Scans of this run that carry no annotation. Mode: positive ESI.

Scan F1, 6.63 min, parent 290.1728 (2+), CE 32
  281.675 : 22
  280.676 : 40
  265.657 : 44
  265.155 : 100
  256.148 : 86
  242.149 : 87
  233.148 : 51
  218.868 : 50
  110.072 : 32
  84.081 : 25

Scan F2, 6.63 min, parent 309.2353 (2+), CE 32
  287.184 : 86
  283.250 : 51
  278.181 : 31
  264.184 : 27
  255.179 : 34
  129.138 : 29
  110.071 : 100
  84.081 : 25
  84.045 : 27
  81.070 : 47

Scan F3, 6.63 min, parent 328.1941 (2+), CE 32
  518.317 : 9
  328.196 : 100
  319.683 : 8
  319.188 : 15
  305.192 : 14
  235.120 : 5
  213.099 : 8
  156.077 : 13
  110.072 : 42
  72.081 : 6

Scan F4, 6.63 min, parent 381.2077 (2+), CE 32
  424.260 : 47
  341.693 : 24
  316.677 : 23
  136.076 : 100
  130.050 : 32
  110.072 : 54
  102.055 : 31
  86.096 : 26
  84.080 : 27
  84.044 : 82

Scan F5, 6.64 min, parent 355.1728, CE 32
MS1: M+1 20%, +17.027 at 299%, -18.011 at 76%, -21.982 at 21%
  355.173 : 100
  302.815 : 3
  288.191 : 4
  215.869 : 5
  136.076 : 3
  120.081 : 3
  110.071 : 6
  84.080 : 8
  84.044 : 8
  70.065 : 3

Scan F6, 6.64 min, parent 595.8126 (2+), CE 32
  880.501 : 67
  752.441 : 46
  681.404 : 59
  293.113 : 90
  256.177 : 60
  239.150 : 85
  182.081 : 100
  136.076 : 80
  101.071 : 50
  84.044 : 71

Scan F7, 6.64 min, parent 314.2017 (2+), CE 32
  513.356 : 54
  449.338 : 36
  300.071 : 45
  243.670 : 46
  232.649 : 45
  227.657 : 67
  218.652 : 100
  210.139 : 56
  99.008 : 41
  87.055 : 99

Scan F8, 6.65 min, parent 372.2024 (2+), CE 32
  544.334 : 11
  516.345 : 8
  372.204 : 57
  363.197 : 17
  350.708 : 10
  350.207 : 35
  349.199 : 7
  341.201 : 20
  156.077 : 33
  110.071 : 100

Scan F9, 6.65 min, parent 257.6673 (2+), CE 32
  257.668 : 100
  248.663 : 8
  242.929 : 23
  234.665 : 16
  225.660 : 9
  224.919 : 8
  201.623 : 10
  190.141 : 6
  104.107 : 9
  84.081 : 11

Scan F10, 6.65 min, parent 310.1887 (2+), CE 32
  310.192 : 100
  301.184 : 22
  300.684 : 17
  287.688 : 23
  287.186 : 80
  278.181 : 26
  264.183 : 30
  255.177 : 27
  147.076 : 22
  110.071 : 38

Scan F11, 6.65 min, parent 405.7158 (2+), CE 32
  664.355 : 20
  508.304 : 14
  421.270 : 33
  370.680 : 12
  241.082 : 23
  147.077 : 37
  130.050 : 46
  110.071 : 16
  102.055 : 18
  84.044 : 100

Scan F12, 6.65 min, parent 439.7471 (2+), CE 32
  461.300 : 55
  443.291 : 18
  439.748 : 100
  431.240 : 19
  430.747 : 26
  355.705 : 15
  129.102 : 56
  110.071 : 28
  84.081 : 68
  84.044 : 20

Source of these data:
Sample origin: Homo sapiens
Mass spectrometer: Thermo Q Exactive HF-X Orbitrap
Sample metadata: birth outcome: Not-live birth; material: seminal plasma; clinical group: low semen quality; chromatography: Reversed phase; Acquity UPLC HSS T3 C18 (100 x 2.1mm, 1.8um); seminal quality: LSQ
Title: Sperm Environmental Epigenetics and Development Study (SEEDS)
